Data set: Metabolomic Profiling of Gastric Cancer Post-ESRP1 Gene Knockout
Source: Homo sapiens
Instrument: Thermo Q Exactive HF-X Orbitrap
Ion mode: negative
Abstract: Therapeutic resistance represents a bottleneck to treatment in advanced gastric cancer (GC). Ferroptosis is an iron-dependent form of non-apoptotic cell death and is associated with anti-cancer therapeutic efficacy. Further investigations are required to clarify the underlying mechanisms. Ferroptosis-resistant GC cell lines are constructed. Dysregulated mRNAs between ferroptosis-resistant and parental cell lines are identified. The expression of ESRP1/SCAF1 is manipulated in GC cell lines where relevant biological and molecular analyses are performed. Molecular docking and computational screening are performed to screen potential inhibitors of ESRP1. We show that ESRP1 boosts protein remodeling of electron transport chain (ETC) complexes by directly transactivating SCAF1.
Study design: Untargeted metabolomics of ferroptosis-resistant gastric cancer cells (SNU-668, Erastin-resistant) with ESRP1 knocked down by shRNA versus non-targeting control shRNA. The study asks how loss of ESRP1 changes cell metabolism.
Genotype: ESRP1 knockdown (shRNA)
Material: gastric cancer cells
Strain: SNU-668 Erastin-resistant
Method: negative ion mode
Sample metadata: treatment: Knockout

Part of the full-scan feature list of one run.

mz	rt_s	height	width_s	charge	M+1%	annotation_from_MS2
450.262	373	6.6e6	3	1	22	LPE 16:1, C21H42NO7P [M-H]-
500.277	373	1.1e7	3	1	30
526.293	373	3.9e6	3	1	31	LPE 22:5, C27H46NO7P [M-H]-
91.003	374	4.3e7	23	-	-
311.168	374	3.2e7	4	1	19
102.956	374	6.7e6	36	-	-
119.946	375	1.6e7	2	-	-
121.943	375	6.1e6	25	-	-
100.932	375	5.1e6	5	-	-
82.971	376	8.9e6	8	-	-
89.023	376	1.3e7	3	-	-
119.946	377	1.8e7	2	-	-
341.179	377	7.6e6	6	1	22
325.184	378	7.5e7	5	1	20
112.985	378	6.4e6	13	-	-
452.278	378	1.1e7	2	1	24	LPE 16:0, C21H44NO7P [M-H]-
478.293	379	1.9e7	3	1	25	LPE 18:1, C23H46NO7P [M-H]-
119.946	379	1.6e7	6	-	-
82.971	379	7.6e6	4	-	-
116.920	379	6.4e6	5	-	-
257.212	379	4.5e6	3	1	20
764.499	380	5.3e6	8	1	55
355.194	380	1.3e7	4	1	19	C19H31O4S-
132.899	380	5.3e6	5	-	-
137.891	380	3.7e6	2	-	-
327.233	381	8.3e6	2	1	26
530.301	381	6.0e6	3	1	32
540.330	381	4.2e6	3	1	39
339.200	382	7.9e7	6	1	23
436.283	382	5.5e7	3	1	24	C21H43NO6P-
509.287	382	4.8e6	5	1	32
376.262	382	4.1e6	3	1	24
462.298	382	1.0e7	3	1	28	C23H46NO6P [M-H]-
506.324	382	5.4e6	5	1	32
556.316	382	5.0e6	5	1	54
566.345	382	4.1e6	5	1	34
82.971	383	7.4e6	2	-	-
271.228	383	2.0e8	3	1	17
307.204	383	1.8e7	3	1	18
225.222	383	6.5e6	3	1	19
157.862	383	4.8e6	18	-	-
406.263	383	4.0e6	4	1	23
297.243	384	7.0e7	2	1	20
99.925	384	7.8e6	4	-	-
333.220	384	6.6e6	2	-	-
334.223	384	5.0e6	3	1	15
136.891	384	3.5e7	17	-	-
80.916	385	7.0e6	7	-	-
132.899	385	5.7e6	2	-	-
116.927	385	2.6e7	61	-	-
134.894	385	1.1e8	17	-	-
162.838	385	3.3e7	25	-	-
285.243	385	1.9e7	3	1	19
480.309	385	1.6e7	3	1	27
135.894	385	1.3e7	16	1	6
116.920	385	9.3e6	7	-	-
115.920	386	7.7e7	34	-	-
99.925	386	8.4e6	2	-	-
113.925	386	4.6e6	20	-	-
577.344	387	4.4e6	2	1	45
209.948	388	5.2e6	12	-	-
179.840	388	4.3e6	5	1	10
464.314	389	8.1e6	2	1	26	C23H47NO6P-
82.971	389	9.3e6	7	-	-
299.259	390	4.9e7	3	1	20
112.985	390	8.8e6	4	-	-
335.236	390	5.0e6	3	1	18
485.282	390	1.5e7	6	1	34
99.925	390	9.0e6	12	-	-
158.975	391	1.2e8	23	1	3
159.975	391	1.4e7	55	1	10
156.980	391	6.0e6	55	-	-
100.933	391	1.9e7	5	-	-
599.319	393	4.5e6	8	1	33	LPI 18:0, C27H53O12P [M-H]-
154.868	393	3.9e6	12	-	-
153.868	393	3.3e7	41	-	-
80.974	393	3.2e7	12	-	-
155.865	393	2.1e7	39	-	-
82.971	394	1.3e7	7	-	-
94.924	395	2.1e7	22	-	-
80.916	395	6.6e6	8	-	-
102.956	395	9.8e6	10	-	-
108.901	396	5.5e6	27	-	-
102.956	397	1.0e7	6	-	-
112.985	397	6.4e6	3	-	-
792.531	398	4.3e6	6	1	75
80.974	401	3.2e7	9	-	-
766.515	401	4.0e6	10	1	49
89.023	403	8.1e6	3	-	-
78.918	403	6.1e6	18	-	-
102.956	403	9.6e6	2	-	-
129.975	405	4.2e6	6	-	-
102.956	405	9.9e6	2	-	-
89.023	405	8.3e6	3	-	-
94.924	407	1.7e7	3	-	-
80.916	407	7.4e6	2	-	-
89.023	408	8.1e6	4	-	-
99.925	408	8.0e6	2	-	-
100.933	408	1.7e7	4	-	-
80.916	409	7.5e6	4	-	-
113.925	409	3.8e6	3	-	-
112.985	410	1.6e7	19	-	-
102.956	410	1.1e7	4	-	-
99.925	410	9.4e6	6	-	-
80.974	411	3.4e7	7	-	-
102.956	412	1.2e7	2	-	-
89.023	412	7.4e6	18	-	-
108.901	413	5.7e6	2	-	-
82.971	414	1.5e7	19	-	-
100.933	415	1.9e7	10	-	-
135.920	416	3.7e6	19	-	-
158.975	417	9.9e7	32	-	-
113.925	417	4.3e6	5	-	-
80.974	417	3.6e7	7	-	-
80.916	418	8.8e6	9	-	-
129.975	418	4.4e6	4	-	-
104.953	419	4.2e6	17	-	-
146.965	420	1.1e8	35	-	-
102.956	420	1.3e7	8	-	-
112.985	420	9.7e6	5	-	-
116.920	420	9.4e6	3	-	-
135.920	422	4.0e6	7	-	-
80.974	424	3.3e7	9	-	-
129.975	425	4.8e6	4	-	-
104.953	425	4.1e6	5	-	-
80.916	425	8.5e6	19	-	-
132.899	425	3.8e6	11	-	-
129.975	426	4.7e6	2	-	-
115.920	428	8.5e7	22	-	-
99.925	428	9.8e6	2	-	-
132.922	428	1.7e7	56	-	-
116.920	428	1.0e7	3	1	8
113.925	428	4.6e6	14	-	-
104.953	429	4.3e6	4	-	-
100.933	429	1.8e7	8	-	-
112.985	430	1.6e7	2	1	3
102.956	430	1.3e7	5	-	-
99.925	430	8.8e6	9	-	-
144.923	430	7.0e6	37	-	-
89.023	430	6.7e6	3	-	-
129.975	430	6.4e6	4	-	-
108.901	430	7.1e6	17	-	-
92.927	431	3.2e7	34	-	-
96.921	431	3.9e6	24	-	-
146.965	432	1.2e8	14	1	0
116.920	432	9.0e6	7	-	-
108.901	432	7.4e6	2	-	-
129.975	432	5.1e6	4	-	-
80.974	433	3.9e7	6	-	-
102.956	434	1.3e7	4	-	-
112.985	434	6.3e6	3	-	-
104.953	434	4.8e6	5	-	-
94.924	435	2.8e7	31	-	-
119.946	435	4.6e7	52	-	-
92.927	435	4.1e7	5	-	-
96.921	435	4.8e6	7	-	-
80.974	436	4.3e7	9	1	1
121.943	436	1.6e7	52	-	-
91.003	436	1.5e7	3	-	-
129.975	436	3.9e6	2	-	-
108.901	437	1.2e7	4	-	-
110.898	438	8.3e6	9	-	-
135.920	438	7.7e6	14	-	-
162.939	438	5.3e6	25	-	-
134.894	439	1.5e7	3	-	-
80.916	439	1.1e7	3	-	-
78.918	439	8.8e6	31	-	-
279.920	439	3.9e6	2	-	-
124.983	439	4.8e6	2	-	-
296.910	439	4.7e6	3	1	25
209.949	440	8.4e8	3	1	12
197.807	440	2.6e8	3	-	-
195.810	440	2.0e8	3	1	2
199.804	440	1.3e8	3	1	2
193.815	440	1.3e7	3	-	-
207.811	440	7.6e6	2	-	-
241.758	440	7.2e6	2	-	-
198.808	440	6.3e6	3	-	-
211.805	440	5.6e6	2	-	-
243.755	440	4.2e6	2	-	-
172.842	440	3.4e7	3	-	-
174.839	440	3.2e7	3	-	-
176.836	440	1.0e7	3	-	-
154.868	440	6.2e6	5	-	-
228.877	440	6.0e6	2	-	-
313.900	440	5.9e6	3	1	31
173.842	440	4.4e6	3	-	-
206.908	440	4.1e6	6	-	-
175.839	440	3.7e6	3	-	-
153.868	441	5.3e7	5	-	-
155.865	441	3.4e7	5	-	-
303.872	441	2.7e7	3	1	21
186.924	441	2.0e7	5	-	-
192.958	441	1.5e7	6	1	11
307.866	441	8.5e6	3	-	-
157.862	441	5.9e6	7	-	-
290.876	441	5.7e6	5	-	-
226.879	441	5.6e6	3	-	-
282.855	441	4.7e6	3	1	25
156.865	441	4.5e6	5	-	-
